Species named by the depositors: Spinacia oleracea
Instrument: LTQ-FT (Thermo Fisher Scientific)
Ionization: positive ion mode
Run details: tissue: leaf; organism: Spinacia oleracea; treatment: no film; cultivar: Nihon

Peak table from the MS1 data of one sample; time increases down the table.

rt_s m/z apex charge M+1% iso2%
1329 1141.271 1.9e4 - - -
1329 492.245 1.5e4 - - -
1329 1139.657 9.5e3 - - -
1329 926.628 8.6e3 - - -
1330 469.174 8.8e3 - - -
1332 474.629 2.4e4 - - -
1332 350.117 2.4e4 - - -
1332 919.253 1.7e4 - - -
1334 949.222 2.9e4 1 46 -
1334 769.278 2.3e4 - - -
1334 614.263 1.9e4 - - -
1334 966.289 1.1e4 - - -
1334 1287.329 1.1e4 1 56 -
1337 1123.683 1.6e4 1 67 -
1337 1201.388 1.1e4 - - -
1339 236.184 2.1e4 - - -
1339 611.289 1.8e4 - - -
1339 979.230 1.7e4 - - -
1339 394.871 1.4e4 - - -
1339 368.547 9.8e3 - - -
1339 855.332 8.5e3 - - -
1341 463.306 3.0e4 - - -
1341 637.214 2.6e4 1 29 -
1341 1071.395 2.2e4 1 55 -
1341 631.225 2.0e4 - - -
1341 460.698 1.2e4 - - -
1341 672.252 1.1e4 - - -
1343 408.208 2.4e4 - - -
1343 614.258 2.0e4 - - -
1343 457.208 1.6e4 - - -
1343 921.380 1.3e4 - - -
1343 475.218 9.8e3 - - -
1343 368.561 9.0e3 - - -
1343 1140.660 8.5e3 - - -
1345 771.272 1.9e4 1 46 -
1345 1317.340 1.1e4 - - -
1347 966.291 2.1e4 1 51 -
1347 817.220 1.6e4 - - -
1349 801.211 2.1e4 - - -
1349 691.057 1.9e4 - - -
